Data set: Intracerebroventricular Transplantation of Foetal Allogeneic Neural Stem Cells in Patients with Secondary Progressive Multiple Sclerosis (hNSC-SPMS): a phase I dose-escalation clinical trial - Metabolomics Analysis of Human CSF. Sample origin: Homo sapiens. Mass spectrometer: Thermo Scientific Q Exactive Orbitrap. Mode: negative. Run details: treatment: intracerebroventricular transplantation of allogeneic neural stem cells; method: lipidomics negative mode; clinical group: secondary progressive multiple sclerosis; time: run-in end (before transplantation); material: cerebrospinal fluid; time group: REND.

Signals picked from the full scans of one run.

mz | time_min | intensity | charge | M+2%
215.0045 | 2.01 | 2.1e4 | - | -
177.0661 | 2.01 | 2.0e4 | - | -
222.6830 | 2.01 | 1.9e4 | - | -
284.9743 | 2.01 | 1.9e4 | - | -
140.0817 | 2.01 | 1.6e4 | - | -
279.1638 | 2.01 | 1.6e4 | - | -
212.1402 | 2.01 | 1.2e4 | - | -
140.0705 | 2.02 | 9.4e4 | - | -
212.1287 | 2.02 | 4.1e4 | - | -
377.0215 | 2.02 | 2.3e4 | - | -
746.1378 | 2.02 | 2.0e4 | - | -
132.0442 | 2.02 | 1.7e4 | - | -
235.1198 | 2.02 | 1.6e4 | - | -
182.1178 | 2.02 | 1.5e4 | - | -
168.0017 | 2.02 | 1.4e4 | - | -
361.0810 | 2.03 | 2.0e4 | - | -
281.1510 | 2.03 | 1.9e4 | - | -
238.1558 | 2.03 | 1.8e4 | - | -
239.2014 | 2.04 | 3.9e4 | - | -
143.0702 | 2.04 | 3.0e4 | - | -
183.1018 | 2.04 | 1.3e4 | - | -
223.1199 | 2.04 | 1.7e4 | - | -
322.1778 | 2.04 | 1.6e4 | - | -
253.0750 | 2.04 | 1.5e4 | - | -
308.1620 | 2.04 | 1.4e4 | - | -
219.1248 | 2.04 | 1.2e4 | - | -
233.1544 | 2.05 | 9.2e4 | - | -
295.1756 | 2.05 | 1.3e4 | - | -
263.1401 | 2.05 | 1.3e4 | - | -
187.0969 | 2.05 | 1.2e4 | - | -
291.2003 | 2.06 | 7.2e4 | 1 | -
165.0657 | 2.06 | 3.3e4 | - | -
220.9954 | 2.06 | 3.0e4 | - | -
171.0191 | 2.06 | 1.7e4 | - | -
317.0800 | 2.06 | 1.7e4 | - | -
277.1558 | 2.06 | 1.4e4 | - | -
159.1017 | 2.06 | 1.3e4 | - | -
182.0815 | 2.06 | 4.2e4 | - | -
329.0733 | 2.06 | 2.4e4 | - | -
174.9916 | 2.06 | 2.1e4 | - | -
249.1243 | 2.06 | 1.9e4 | - | -
287.9945 | 2.06 | 1.7e4 | - | -
321.2104 | 2.06 | 1.6e4 | - | -
293.1875 | 2.06 | 1.5e4 | - | -
245.1507 | 2.06 | 1.4e4 | - | -
191.0931 | 2.06 | 1.4e4 | - | -
162.8925 | 2.06 | 1.2e4 | - | -
203.0932 | 2.06 | 9.5e3 | - | -
247.1702 | 2.07 | 1.8e4 | - | -
261.1357 | 2.07 | 1.2e4 | - | -
206.1293 | 2.08 | 1.4e4 | - | -
315.0217 | 2.08 | 2.5e4 | - | -
238.8916 | 2.09 | 1.4e4 | - | -
194.9811 | 2.09 | 1.2e4 | - | -
247.1450 | 2.09 | 1.1e4 | - | -
217.0753 | 2.09 | 1.1e4 | - | -
134.0599 | 2.09 | 1.0e4 | - | -
311.0629 | 2.10 | 2.8e4 | - | -
301.1668 | 2.10 | 1.6e4 | - | -
662.0558 | 2.10 | 1.5e4 | - | -
126.0548 | 2.10 | 1.2e4 | - | -
227.0284 | 2.10 | 1.0e4 | - | -
276.1716 | 2.10 | 9.9e3 | - | -
127.0500 | 2.10 | 8.9e3 | - | -
228.1237 | 2.11 | 2.4e4 | - | -
217.1090 | 2.11 | 1.9e4 | - | -
162.0663 | 2.11 | 1.6e4 | - | -
173.1173 | 2.11 | 1.4e4 | - | -
202.1079 | 2.11 | 1.4e4 | - | -
554.3464 | 2.11 | 3.5e4 | - | -
473.2828 | 2.11 | 3.4e4 | - | -
165.1022 | 2.11 | 2.3e4 | - | -
169.0860 | 2.11 | 1.4e4 | - | -
215.0927 | 2.11 | 1.2e4 | - | -
156.9800 | 2.11 | 1.0e4 | - | -
179.1181 | 2.11 | 1.0e4 | - | -
259.1194 | 2.12 | 2.5e4 | - | -
288.1816 | 2.12 | 1.6e4 | - | -
238.9896 | 2.12 | 1.4e4 | - | -
270.2522 | 2.12 | 1.3e4 | - | -
244.1553 | 2.12 | 1.2e4 | - | -
490.9994 | 2.12 | 1.2e4 | - | -
200.1731 | 2.13 | 2.3e4 | - | -
285.0652 | 2.13 | 1.3e4 | - | -
192.1024 | 2.13 | 1.2e4 | - | -
327.0941 | 2.13 | 3.0e4 | - | -
375.0965 | 2.13 | 1.7e4 | - | -
208.0974 | 2.13 | 1.2e4 | - | -
167.0897 | 2.14 | 2.6e4 | - | -
393.1045 | 2.14 | 1.5e4 | - | -
179.0930 | 2.14 | 1.4e4 | - | -
250.1449 | 2.14 | 1.3e4 | - | -
229.1440 | 2.14 | 1.1e4 | - | -
600.1100 | 2.15 | 2.3e4 | - | -
761.3909 | 2.15 | 1.8e4 | - | -
573.0906 | 2.15 | 1.6e4 | - | -
242.1396 | 2.15 | 1.6e4 | - | -
142.0862 | 2.15 | 1.4e4 | - | -
156.1019 | 2.16 | 1.5e4 | - | -
503.0305 | 2.16 | 1.2e4 | - | -
